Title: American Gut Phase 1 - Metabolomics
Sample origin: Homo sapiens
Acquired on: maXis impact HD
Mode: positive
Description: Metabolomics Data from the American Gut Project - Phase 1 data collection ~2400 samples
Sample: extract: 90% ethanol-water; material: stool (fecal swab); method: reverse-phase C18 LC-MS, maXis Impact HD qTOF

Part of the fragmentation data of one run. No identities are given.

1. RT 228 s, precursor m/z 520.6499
80.0521 (144); 87.0410 (54); 89.0581 (944); 102.0666 (190); 103.0364 (50);
107.0673 (30); 117.0884 (36); 124.0781 (236); 133.0842 (999); 134.0870 (74);
144.0752 (91); 146.0933 (267); 155.0991 (407); 164.1010 (40); 166.0884 (156);
168.1048 (45); 175.0950 (58); 177.1113 (562); 178.1113 (46); 186.1194 (48);
188.1016 (50); 190.1160 (106); 199.1255 (201); 221.1361 (212); 222.1367 (38);
223.1363 (35); 243.1503 (125); 265.1632 (65); 283.1698 (33); 291.1734 (35);
309.2000 (42); 328.2002 (30); 353.2092 (31); 473.1215 (31); 517.9481 (35);
518.6131 (29)

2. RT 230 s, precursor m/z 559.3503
89.0586 (48); 125.0963 (19); 133.0841 (118); 171.1012 (28); 177.1112 (24);
186.0943 (15); 188.1034 (20); 197.1138 (59); 198.1189 (19); 215.1264 (999);
216.1302 (148); 217.1317 (31); 221.1335 (29); 241.1403 (38); 242.1199 (17);
259.1520 (165); 265.1680 (18); 303.1803 (118); 304.1761 (27); 347.2094 (101);
348.2071 (20); 373.2325 (17); 391.2231 (18); 435.2519 (25); 479.2902 (16);
523.3121 (207); 524.3187 (85); 540.6236 (17); 541.1715 (20); 541.3244 (175);
542.3257 (36); 543.3137 (16); 556.2708 (17); 557.3113 (46); 557.6382 (57);
559.3565 (146)

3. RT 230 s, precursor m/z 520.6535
87.0431 (213); 89.0581 (819); 90.0604 (94); 102.0675 (223); 111.0730 (57);
124.0781 (94); 131.0684 (66); 133.0847 (999); 134.0862 (136); 144.0787 (92);
146.0893 (53); 155.0990 (556); 166.0881 (76); 175.0939 (89); 176.1094 (53);
177.1104 (751); 178.1144 (58); 181.0625 (80); 188.1019 (99); 199.1224 (154);
210.1142 (99); 221.1377 (308); 233.0680 (60); 233.7875 (64); 243.1573 (71);
261.1918 (51); 286.7062 (87); 293.1823 (55); 316.1497 (51); 364.2059 (51);
482.2541 (53); 501.7096 (62); 503.2259 (55); 503.3109 (66); 510.1579 (51);
513.9577 (60)

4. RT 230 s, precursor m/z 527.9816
80.0528 (363); 87.0398 (192); 89.0581 (787); 90.0616 (124); 102.0648 (305);
103.0362 (151); 124.0794 (136); 131.0668 (106); 133.0839 (999); 134.0927 (116);
144.0790 (179); 146.0891 (86); 155.0999 (373); 166.0876 (394); 171.0617 (88);
177.1097 (542); 178.1241 (103); 187.0926 (83); 188.0983 (252); 199.1293 (103);
212.1252 (88); 215.1267 (502); 216.1422 (106); 221.1414 (134); 232.1277 (237);
259.1537 (126); 265.1623 (129); 273.1806 (124); 283.1734 (91); 309.1945 (161);
422.1989 (91); 433.0492 (86); 435.2789 (98); 446.9930 (86); 525.3197 (124);
526.2767 (98)

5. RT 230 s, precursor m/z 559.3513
89.0580 (184); 124.0796 (24); 125.0906 (39); 133.0857 (167); 135.0893 (26);
144.0741 (30); 155.1030 (27); 166.0908 (119); 166.8376 (26); 171.0995 (23);
177.1114 (79); 188.1044 (44); 189.1120 (28); 197.1157 (46); 215.1274 (999);
216.1333 (73); 221.1374 (43); 232.1302 (48); 254.1393 (38); 259.1525 (104);
260.1554 (27); 303.1745 (50); 304.1843 (32); 331.1826 (33); 333.8427 (22);
347.2084 (43); 479.2867 (27); 523.3132 (173); 524.3063 (78); 541.3184 (152);
542.3234 (60); 555.9664 (24); 556.2674 (23); 557.3094 (175); 557.6395 (56);
559.3495 (169)

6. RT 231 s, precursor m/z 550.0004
80.0532 (150); 87.0409 (96); 89.0579 (771); 102.0662 (117); 106.9796 (51);
111.0738 (55); 117.0879 (41); 124.0790 (300); 131.0656 (33); 133.0844 (999);
144.0747 (54); 146.0926 (150); 155.0970 (272); 168.1062 (179); 175.0924 (43);
177.1106 (557); 188.1032 (37); 190.1214 (53); 195.0967 (34); 199.1227 (215);
201.1029 (36); 210.1155 (78); 221.1325 (140); 243.1532 (53); 254.1471 (60);
279.8171 (52); 299.1254 (50); 309.1920 (52); 351.1834 (36); 353.2137 (50);
476.5773 (36); 547.2047 (36); 547.3256 (55); 547.6284 (41); 547.9748 (64);
548.3060 (65)

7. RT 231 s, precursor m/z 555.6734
87.0426 (70); 89.0580 (742); 102.0664 (102); 104.0406 (62); 113.0575 (53);
124.0768 (98); 131.0693 (62); 133.0851 (379); 146.0951 (65); 153.0862 (53);
155.0977 (240); 177.1096 (415); 178.1253 (88); 186.1252 (59); 188.0996 (119);
190.1162 (114); 210.1152 (193); 215.1256 (999); 216.1318 (92); 221.1390 (154);
243.1459 (111); 259.1492 (62); 265.1658 (132); 303.1744 (65); 307.8651 (53);
314.8626 (59); 347.2050 (68); 349.1918 (58); 393.2258 (72); 415.2493 (78);
523.3232 (65); 525.2910 (81); 541.3192 (181); 542.3220 (110); 550.3147 (84);
553.6530 (53)

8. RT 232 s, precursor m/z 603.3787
89.0595 (103); 125.0944 (37); 131.0680 (12); 133.0832 (124); 151.1073 (13);
160.0620 (11); 171.1004 (14); 177.1110 (28); 180.1037 (13); 197.1143 (46);
215.1258 (999); 216.1292 (125); 221.1345 (23); 239.1604 (18); 241.1429 (34);
259.1501 (140); 260.1506 (29); 285.1658 (33); 303.1786 (154); 304.1830 (59);
347.2026 (73); 373.2180 (12); 391.2335 (25); 419.2237 (18); 435.2556 (20);
479.2883 (11); 481.2945 (13); 567.3367 (129); 568.3376 (62); 584.6490 (12);
585.3493 (195); 586.3464 (49); 587.3550 (25); 588.3576 (17); 601.3193 (14);
603.3770 (181)

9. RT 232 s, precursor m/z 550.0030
80.0537 (161); 81.0648 (64); 83.0889 (68); 89.0579 (764); 102.0660 (200);
111.0706 (119); 123.0778 (66); 124.0820 (177); 130.0844 (64); 133.0850 (999);
140.0836 (66); 143.1068 (72); 146.0926 (408); 151.0703 (74); 155.1003 (418);
166.0905 (68); 168.1066 (122); 173.0730 (76); 177.1109 (679); 196.1024 (78);
199.1236 (140); 207.1144 (87); 208.1311 (84); 219.1281 (119); 221.1384 (360);
243.1466 (82); 265.1609 (177); 394.7247 (84); 406.2397 (68); 420.6953 (64);
452.1329 (80); 462.9773 (74); 487.2425 (66); 506.6024 (117); 547.2682 (105);
547.6251 (117)

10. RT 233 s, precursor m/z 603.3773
89.0573 (45); 125.0956 (17); 133.0619 (15); 133.0858 (95); 141.0745 (14);
177.1111 (35); 197.1172 (41); 209.1481 (14); 215.1262 (999); 216.1279 (65);
217.1295 (35); 221.1369 (26); 239.1701 (15); 241.1429 (37); 259.1055 (21);
259.1521 (151); 260.1598 (20); 303.1777 (115); 304.1789 (48); 307.0699 (15);
320.1772 (14); 347.2071 (87); 348.2059 (22); 375.2178 (14); 391.2271 (21);
415.2558 (17); 419.2266 (20); 426.9952 (15); 479.2854 (15); 567.3406 (107);
585.3478 (180); 586.3496 (39); 600.0214 (15); 601.3251 (49); 601.6769 (43);
603.3770 (214)

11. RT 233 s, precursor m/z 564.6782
80.0536 (178); 87.0411 (102); 89.0577 (689); 115.0716 (42); 124.0797 (109);
131.0678 (86); 133.0830 (999); 146.0889 (102); 155.0978 (332); 173.0778 (68);
177.1111 (604); 179.1012 (45); 188.1008 (143); 190.0628 (47); 199.1219 (87);
200.1286 (51); 207.7955 (86); 210.1161 (68); 212.1319 (66); 218.0895 (56);
219.1182 (73); 221.1367 (399); 229.1095 (45); 232.1299 (44); 243.1454 (87);
261.1277 (42); 265.1483 (54); 278.1751 (54); 337.1888 (45); 367.7045 (63);
390.2065 (54); 399.2652 (44); 561.2956 (47); 561.3386 (71); 563.0297 (51);
564.6852 (55)

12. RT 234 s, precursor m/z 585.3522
80.0548 (48); 87.0401 (61); 89.0575 (282); 102.0654 (82); 110.0680 (46);
117.0917 (49); 124.0779 (110); 133.0846 (356); 144.0734 (92); 149.0853 (67);
155.1007 (145); 177.1088 (330); 188.1033 (99); 197.1073 (54); 199.1223 (122);
210.1144 (195); 215.1272 (999); 216.1344 (90); 221.0935 (59); 221.1357 (223);
232.1265 (94); 243.1510 (53); 259.1502 (83); 279.8208 (63); 287.1614 (100);
303.1797 (163); 309.2065 (57); 347.2066 (76); 454.2374 (49); 525.3420 (60);
535.5865 (74); 559.8474 (48); 567.3372 (152); 568.3589 (75); 577.6863 (51);
585.3559 (157)

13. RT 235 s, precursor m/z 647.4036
89.0573 (53); 97.1001 (27); 115.0729 (11); 125.0909 (21); 133.0836 (131);
134.0884 (18); 153.0875 (12); 171.1067 (14); 177.1096 (57); 197.1186 (40);
213.1469 (11); 215.1264 (999); 216.1304 (104); 221.1333 (12); 241.1471 (35);
259.1535 (151); 260.1558 (39); 261.1611 (15); 299.0895 (11); 303.1781 (156);
304.1822 (26); 310.1866 (11); 347.2047 (84); 348.2092 (13); 349.2445 (12);
353.2184 (12); 373.2263 (12); 391.2252 (13); 435.2572 (12); 463.2445 (26);
563.3085 (15); 611.3600 (79); 612.3596 (24); 629.3712 (98); 630.3849 (38);
647.4081 (136)

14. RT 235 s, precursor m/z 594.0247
80.0523 (219); 87.0446 (92); 89.0578 (833); 102.0668 (394); 117.0887 (81);
124.0791 (495); 133.0842 (999); 134.0883 (101); 144.0741 (166); 145.0977 (63);
146.0885 (137); 155.0992 (311); 166.0866 (141); 168.1053 (186); 177.1105 (958);
185.7838 (65); 188.0998 (152); 199.1236 (298); 208.1268 (61); 210.1129 (146);
219.1077 (96); 221.1385 (329); 232.1283 (61); 233.0644 (80); 233.7997 (80);
242.1437 (72); 243.1475 (186); 265.1572 (87); 287.8264 (63); 353.2178 (70);
353.8807 (72); 392.6905 (69); 503.7026 (65); 591.3172 (195); 591.6561 (78);
592.0065 (69)

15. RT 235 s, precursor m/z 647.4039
76.9388 (22); 89.0589 (85); 124.0849 (22); 125.0931 (23); 131.0675 (25);
133.0854 (54); 184.9613 (19); 189.1125 (17); 197.1170 (43); 198.1151 (18);
215.0526 (20); 215.1261 (999); 216.1281 (128); 223.1594 (17); 241.0887 (24);
259.1487 (199); 260.1540 (32); 283.1635 (19); 285.1737 (24); 303.1808 (152);
307.1624 (29); 329.1901 (29); 347.2063 (50); 348.2195 (17); 373.2137 (17);
391.2268 (44); 427.1505 (27); 435.2572 (18); 463.2476 (30); 534.4158 (18);
606.6776 (21); 611.3588 (86); 629.3728 (119); 630.3289 (20); 630.3697 (34);
647.4031 (269)

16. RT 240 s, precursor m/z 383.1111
121.0718 (183); 121.0962 (148); 133.0875 (82); 167.0242 (66); 172.0540 (82);
173.0822 (112); 177.0509 (66); 179.0335 (88); 180.0376 (66); 191.0426 (88);
191.0921 (79); 201.0479 (71); 210.0194 (88); 215.1247 (68); 228.0435 (79);
229.9790 (90); 231.1035 (101); 239.1353 (71); 248.0394 (85); 264.1299 (115);
290.0529 (77); 294.0863 (99); 313.2085 (68); 322.0815 (123); 323.0924 (77);
323.1201 (66); 331.1208 (77); 334.0852 (93); 345.1689 (96); 351.0280 (79);
351.0817 (145); 355.1336 (140); 366.2307 (112); 368.0847 (123); 381.2030 (178);
383.1158 (999)

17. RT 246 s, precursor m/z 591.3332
80.0531 (41); 87.0419 (26); 89.0582 (162); 102.0636 (28); 117.0890 (14);
124.0805 (65); 133.0856 (72); 144.0737 (31); 146.0944 (40); 155.0965 (31);
168.1062 (31); 177.1109 (92); 188.0991 (14); 199.1258 (94); 221.1347 (46);
223.0472 (14); 232.1428 (24); 243.1467 (15); 276.1567 (14); 283.1558 (19);
292.0685 (14); 293.1336 (15); 318.2079 (17); 322.1926 (14); 337.1691 (16);
397.2367 (19); 405.2390 (18); 412.0924 (16); 527.2982 (14); 533.2980 (23);
587.7542 (14); 588.3473 (29); 589.0792 (26); 589.2700 (17); 589.3631 (32);
591.3350 (999)

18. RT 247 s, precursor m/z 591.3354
89.0577 (102); 124.0828 (21); 131.0698 (16); 133.0837 (120); 144.0765 (23);
146.0924 (31); 151.0951 (16); 155.0987 (34); 168.1041 (22); 175.0998 (17);
177.1092 (57); 189.1068 (13); 199.1303 (96); 200.1334 (14); 201.1382 (14);
207.0461 (12); 221.1349 (47); 222.1380 (17); 229.8112 (15); 243.1513 (39);
247.7915 (17); 265.1566 (13); 298.1747 (12); 299.1458 (14); 304.1881 (12);
318.2013 (16); 484.2291 (13); 539.1710 (12); 539.6609 (14); 568.8889 (14);
570.8134 (14); 588.3682 (29); 589.2790 (13); 589.3347 (28); 589.4052 (16);
591.3333 (999)

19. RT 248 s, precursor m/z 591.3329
80.0523 (26); 87.0423 (36); 89.0580 (37); 115.0741 (39); 124.0556 (40);
125.0754 (24); 133.0777 (29); 155.0955 (23); 164.0796 (23); 175.0933 (31);
177.1117 (80); 199.1303 (254); 209.1578 (26); 210.1102 (23); 212.1474 (21);
218.1062 (25); 220.1719 (26); 221.1404 (79); 223.9869 (29); 258.1642 (21);
265.1658 (21); 281.1281 (31); 296.1767 (31); 299.9813 (21); 314.1702 (31);
385.2341 (23); 388.0438 (21); 447.1404 (23); 466.2267 (25); 466.3790 (26);
524.7525 (24); 561.5369 (22); 588.3888 (22); 589.3220 (37); 589.5645 (26);
591.3353 (999)

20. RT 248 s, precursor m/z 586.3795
80.0536 (77); 87.0414 (84); 89.0579 (159); 117.0936 (59); 133.0844 (98);
141.9947 (56); 155.1044 (72); 159.0676 (58); 159.1091 (61); 164.9553 (54);
177.1080 (107); 199.1329 (999); 200.1340 (72); 202.1574 (73); 219.2753 (56);
245.8049 (52); 263.1458 (86); 265.1656 (56); 331.2137 (82); 357.2276 (59);
373.2181 (52); 373.7560 (66); 431.1588 (65); 442.2746 (58); 463.2919 (82);
525.3004 (54); 551.3358 (175); 552.3488 (68); 557.9978 (91); 566.8265 (65);
582.3767 (59); 583.3068 (80); 584.3076 (63); 584.3481 (54); 584.8161 (63);
586.3833 (571)

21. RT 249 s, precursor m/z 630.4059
81.0581 (39); 89.0571 (200); 90.0642 (34); 102.0665 (60); 109.0989 (39);
133.0535 (35); 133.0844 (136); 146.0891 (44); 155.0999 (61); 156.0978 (40);
166.0836 (41); 177.1084 (91); 190.1199 (50); 199.1303 (999); 200.1340 (246);
221.1290 (44); 243.1423 (43); 272.2123 (34); 274.1578 (36); 282.8457 (34);
294.8366 (52); 310.2010 (44); 330.9886 (37); 349.2093 (37); 367.9341 (36);
465.8811 (35); 551.1166 (36); 575.4739 (40); 595.3627 (130); 596.3593 (43);
596.4391 (40); 599.8058 (42); 627.3502 (35); 627.4165 (36); 628.6417 (37);
630.4103 (701)

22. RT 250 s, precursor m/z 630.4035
80.0509 (28); 87.0480 (37); 89.0584 (140); 102.0684 (52); 131.0653 (44);
133.0827 (145); 155.0370 (36); 155.0999 (106); 159.0474 (36); 177.1105 (145);
199.1309 (999); 200.1349 (128); 221.1350 (64); 225.1408 (37); 228.1122 (34);
229.1430 (38); 230.1470 (29); 240.1817 (34); 243.1545 (92); 261.9335 (33);
283.1410 (37); 287.1815 (30); 293.1964 (29); 303.2061 (31); 311.1436 (31);
323.1649 (35); 335.1850 (33); 393.1987 (29); 398.7169 (38); 472.2507 (30);
488.3137 (39); 526.0944 (35); 595.3713 (68); 596.3658 (77); 609.3246 (35);
630.4001 (457)

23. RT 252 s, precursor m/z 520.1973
124.0813 (79); 134.0393 (46); 137.0579 (379); 138.0626 (72); 140.9392 (51);
153.0706 (48); 155.0991 (49); 156.0813 (45); 163.0745 (57); 164.0755 (43);
173.0631 (52); 184.1006 (51); 188.1012 (52); 192.0745 (51); 216.0728 (46);
232.1358 (51); 265.1669 (43); 279.0684 (55); 279.1002 (138); 306.0862 (60);
317.1798 (55); 321.1124 (225); 339.1223 (999); 340.1247 (99); 448.2191 (76);
454.3368 (64); 460.1979 (57); 471.1151 (46); 482.3551 (61); 496.1304 (43);
497.2144 (48); 500.3431 (55); 505.3331 (45); 517.2675 (76); 517.3021 (45);
518.3278 (46)

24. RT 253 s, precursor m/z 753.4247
81.0678 (44); 87.0314 (43); 89.0582 (89); 102.0626 (52); 133.0857 (59);
149.0934 (44); 153.0950 (62); 155.1121 (62); 163.0393 (48); 165.1285 (60);
177.1106 (57); 183.0821 (57); 187.0908 (50); 193.1002 (43); 207.0246 (59);
217.0863 (52); 226.1622 (48); 228.0736 (43); 229.1473 (180); 233.0602 (43);
249.9870 (44); 258.1319 (43); 275.8831 (48); 318.1757 (71); 349.0943 (53);
349.2154 (46); 352.0938 (50); 368.2225 (75); 415.0264 (46); 427.1840 (44);
551.3079 (57); 585.2748 (46); 660.3362 (62); 692.1279 (46); 743.3580 (62);
753.4285 (999)

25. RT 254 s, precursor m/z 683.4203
109.1042 (46); 117.0876 (97); 133.0845 (90); 134.0869 (59); 155.0993 (63);
165.1293 (49); 170.0421 (68); 177.1088 (78); 192.1914 (51); 193.1176 (65);
199.0788 (46); 199.1311 (999); 200.1334 (87); 201.1424 (47); 225.1479 (65);
233.0648 (47); 243.1334 (46); 243.1595 (82); 299.0363 (62); 306.1264 (51);
331.2072 (63); 377.2732 (49); 391.2156 (59); 402.3918 (60); 415.2580 (52);
454.7841 (47); 471.2156 (60); 563.2753 (68); 600.9310 (59); 609.3224 (78);
666.4240 (76); 679.3851 (133); 680.3992 (283); 681.3866 (203); 681.9195 (49);
683.4215 (54)

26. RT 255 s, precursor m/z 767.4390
134.0924 (34); 139.1152 (38); 147.0959 (42); 157.1043 (59); 175.1077 (34);
199.1325 (155); 200.1300 (48); 204.0679 (43); 206.1676 (35); 211.1344 (35);
221.1193 (33); 290.1050 (57); 317.6990 (52); 327.0699 (34); 360.8496 (36);
412.1381 (55); 492.1164 (48); 492.2319 (40); 495.0201 (43); 577.3259 (47);
604.7906 (36); 629.3524 (43); 631.2039 (40); 642.0137 (51); 660.3766 (49);
669.9501 (56); 672.4966 (44); 673.3833 (42); 673.8544 (34); 685.2270 (35);
687.3872 (36); 763.4755 (51); 764.2913 (76); 764.4435 (61); 765.3942 (74);
767.4396 (999)

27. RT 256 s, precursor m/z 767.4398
81.0356 (53); 102.0648 (38); 109.1062 (66); 113.0571 (44); 117.0864 (46);
133.0819 (56); 135.0798 (44); 142.0610 (38); 155.0667 (40); 168.9498 (38);
177.1075 (63); 199.1318 (372); 218.1371 (38); 286.1723 (48); 304.1252 (54);
365.1084 (46); 367.8687 (57); 417.2082 (50); 437.2637 (41); 441.3800 (43);
497.2864 (40); 545.7567 (72); 595.3387 (44); 605.4193 (50); 617.2178 (40);
639.3787 (38); 649.1210 (107); 667.3998 (43); 672.2894 (81); 675.3618 (46);
689.4484 (54); 763.4896 (40); 764.4850 (71); 764.9337 (41); 765.3984 (69);
767.4380 (999)

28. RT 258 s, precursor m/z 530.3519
89.0571 (73); 95.0846 (29); 123.0839 (41); 124.0767 (34); 133.0853 (159);
139.0533 (28); 142.0621 (44); 143.1052 (999); 144.1118 (104); 145.1006 (32);
155.0979 (90); 177.1105 (95); 187.0929 (37); 199.1459 (30); 221.1035 (33);
221.1363 (60); 231.1534 (55); 271.1329 (40); 275.2018 (28); 283.1885 (31);
286.1332 (28); 320.1816 (46); 353.2005 (30); 354.2139 (31); 387.1070 (39);
399.2290 (39); 409.2250 (48); 473.0322 (46); 502.7778 (38); 513.3212 (256);
514.3298 (121); 517.0479 (30); 528.2318 (57); 528.2683 (43); 528.2988 (60);
530.3580 (525)

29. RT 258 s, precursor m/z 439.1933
79.0505 (53); 105.0611 (30); 109.1002 (32); 119.0831 (39); 121.0576 (39);
121.0797 (36); 142.9362 (30); 149.0867 (31); 149.1295 (38); 151.1044 (34);
192.0960 (27); 196.0857 (36); 209.0218 (38); 221.0407 (27); 222.0780 (44);
235.1327 (44); 278.0429 (43); 289.1447 (28); 300.1664 (26); 319.1536 (41);
321.3563 (46); 334.9200 (27); 339.2333 (33); 368.2025 (32); 375.0801 (47);
375.1745 (26); 379.1312 (34); 379.1685 (308); 396.1113 (27); 405.2755 (28);
408.2607 (28); 431.2411 (46); 437.1335 (33); 437.1878 (59); 437.2173 (38);
439.1964 (999)

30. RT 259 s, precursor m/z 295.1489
83.0852 (35); 95.0785 (34); 99.0803 (32); 107.0481 (150); 110.0672 (32);
123.0800 (49); 135.1194 (38); 145.0594 (28); 153.1297 (70); 171.1197 (30);
174.0677 (26); 189.0887 (84); 189.1100 (29); 195.0573 (24); 213.1460 (51);
214.0841 (25); 222.0809 (26); 235.1289 (204); 237.1169 (34); 238.1009 (39);
255.0279 (33); 258.2229 (34); 268.2176 (35); 271.0377 (34); 293.1438 (46);
295.1513 (999)

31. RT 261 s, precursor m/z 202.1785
84.9566 (23); 125.9677 (33); 130.1612 (33); 141.9308 (23); 174.1833 (299);
175.1873 (19); 176.9745 (19); 178.9738 (18); 184.1698 (149); 186.1737 (19);
202.1793 (999)

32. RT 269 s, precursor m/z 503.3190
81.0311 (90); 95.0472 (96); 103.0404 (102); 107.0836 (90); 117.0670 (77);
118.0905 (93); 121.0913 (83); 139.0941 (109); 139.1119 (80); 147.0762 (80);
161.0576 (122); 169.1197 (195); 175.1128 (93); 201.1246 (128); 206.1514 (83);
221.1371 (74); 250.0346 (83); 265.1561 (77); 273.1494 (90); 303.1061 (93);
303.1469 (90); 323.7758 (74); 328.0757 (74); 335.0077 (109); 336.1627 (83);
355.0734 (106); 363.1749 (77); 367.2001 (96); 369.2136 (99); 395.1048 (135);
427.2512 (90); 449.3150 (102); 469.1365 (138); 484.3443 (77); 501.3589 (74);
503.3214 (999)

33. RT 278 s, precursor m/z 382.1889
79.0527 (70); 81.0685 (138); 93.0721 (70); 115.9602 (63); 120.0872 (58);
121.0988 (657); 122.0592 (80); 123.0795 (68); 133.0810 (78); 135.1147 (119);
138.0982 (78); 139.1137 (73); 161.1326 (228); 166.0591 (75); 177.1264 (61);
179.1406 (167); 181.1227 (58); 194.1179 (70); 201.1220 (242); 239.1630 (56);
247.1858 (61); 247.9930 (58); 261.1444 (247); 273.1005 (56); 275.0513 (58);
312.7970 (58); 314.8691 (65); 317.7800 (104); 321.1653 (907); 323.1423 (286);
339.1197 (87); 341.0639 (78); 346.0683 (70); 380.1947 (56); 380.2589 (63);
382.1888 (999)

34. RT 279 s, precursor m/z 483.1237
103.0717 (84); 109.1008 (89); 111.0796 (73); 116.0607 (50); 117.0879 (66);
131.1091 (63); 147.0652 (58); 171.1277 (68); 179.0609 (60); 195.0571 (58);
203.0359 (52); 206.9770 (87); 207.0631 (63); 208.0954 (68); 221.1553 (60);
225.1799 (58); 241.1111 (76); 242.9736 (73); 243.1284 (84); 269.1372 (89);
293.0557 (55); 303.1740 (52); 348.1368 (87); 359.0853 (71); 362.9734 (87);
368.2272 (79); 423.1941 (170); 429.4903 (52); 433.6780 (92); 439.0014 (58);
443.2430 (105); 452.1239 (55); 465.2902 (58); 481.2018 (420); 481.2564 (84);
483.1250 (999)

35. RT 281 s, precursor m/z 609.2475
79.0507 (113); 121.0974 (110); 143.0849 (227); 151.1043 (148); 171.1372 (117);
181.1013 (89); 189.1562 (89); 221.1215 (113); 227.1433 (247); 229.1886 (110);
232.1373 (93); 265.2083 (89); 289.1721 (86); 327.1974 (100); 349.1944 (120);
369.2104 (96); 383.1214 (165); 393.0617 (86); 447.9287 (117); 485.1231 (127);
489.1989 (165); 492.1989 (106); 525.6093 (93); 535.5011 (100); 542.7955 (96);
549.2321 (189); 550.7657 (134); 554.5479 (100); 555.2015 (106); 563.0027 (89);
564.0623 (113); 576.3149 (86); 581.3355 (120); 606.3379 (120); 607.3139 (137);
609.2484 (999)

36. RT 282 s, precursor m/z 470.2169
89.0568 (69); 91.0529 (80); 137.0588 (249); 161.0555 (80); 163.0761 (72);
168.1119 (74); 175.0352 (87); 183.0453 (82); 187.0741 (80); 189.0524 (90);
189.0659 (98); 202.0842 (93); 203.0701 (111); 215.1219 (90); 217.8139 (64);
235.1645 (66); 239.1736 (72); 253.0555 (69); 275.0643 (103); 285.1456 (85);
289.0772 (80); 296.7622 (80); 307.0878 (74); 311.1299 (77); 321.1111 (167);
332.1461 (82); 339.1223 (999); 340.1274 (69); 345.3523 (98); 349.2032 (69);
407.1956 (72); 409.2225 (140); 440.1559 (117); 464.2220 (66); 468.2359 (90);
468.2739 (66)

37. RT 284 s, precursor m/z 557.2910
117.0893 (33); 119.0805 (25); 125.1208 (29); 131.0708 (46); 133.0802 (60);
139.1114 (59); 144.0746 (32); 159.0588 (25); 175.1288 (47); 200.1212 (29);
215.1293 (29); 241.1431 (35); 255.1476 (26); 269.0536 (25); 324.1857 (29);
352.9603 (30); 390.2020 (26); 393.1934 (27); 396.0863 (28); 397.2163 (44);
399.0120 (36); 419.2464 (32); 425.3140 (25); 476.0964 (35); 479.2315 (52);
490.1970 (26); 492.9072 (31); 499.2942 (39); 515.3262 (31); 537.1832 (44);
537.3102 (29); 539.2955 (28); 541.4334 (35); 554.2552 (30); 555.2413 (51);
557.2946 (999)

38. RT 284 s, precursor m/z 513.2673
123.1160 (107); 132.1033 (49); 135.0118 (36); 143.1085 (46); 159.1119 (35);
160.0778 (45); 188.9174 (41); 197.1355 (43); 217.1317 (46); 237.1040 (65);
241.1796 (38); 277.2127 (39); 303.0712 (38); 339.2043 (45); 343.1713 (68);
355.1772 (42); 356.9193 (42); 376.1849 (51); 383.1831 (43); 391.7339 (43);
407.1809 (38); 408.1948 (52); 425.2009 (155); 426.2088 (58); 443.2065 (130);
453.3347 (36); 455.2297 (41); 461.1719 (49); 461.2213 (96); 480.1799 (43);
482.7756 (36); 490.2206 (55); 493.2920 (46); 508.7668 (45); 511.2546 (45);
513.2697 (999)

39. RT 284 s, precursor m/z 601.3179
87.0429 (77); 121.0744 (47); 135.0777 (36); 145.1029 (33); 161.1301 (37);
169.1198 (34); 171.1134 (46); 171.1362 (38); 197.1631 (57); 207.0522 (40);
210.1160 (46); 211.1451 (36); 229.1251 (47); 232.1281 (46); 233.0685 (34);
244.9123 (36); 245.1492 (38); 309.2392 (37); 310.1838 (43); 371.2065 (61);
381.1299 (37); 399.2776 (38); 409.2356 (34); 442.9208 (38); 462.7475 (52);
498.9323 (48); 527.2753 (42); 539.2451 (74); 545.3303 (42); 566.0367 (34);
566.6899 (37); 585.2846 (52); 590.8083 (38); 595.3838 (45); 599.2541 (147);
601.3199 (999)

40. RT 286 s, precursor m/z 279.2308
81.0687 (265); 93.0669 (68); 95.0840 (154); 107.0851 (80); 109.1006 (46);
113.0946 (126); 119.0842 (54); 123.0983 (88); 124.1204 (94); 127.1083 (63);
137.0894 (46); 149.0943 (134); 151.1432 (66); 163.0305 (68); 165.1014 (74);
167.1052 (111); 171.1372 (999); 172.1400 (557); 173.1449 (80); 175.1463 (63);
187.1433 (83); 193.0476 (91); 202.0808 (68); 245.2241 (94); 251.0737 (120);
279.2292 (651)
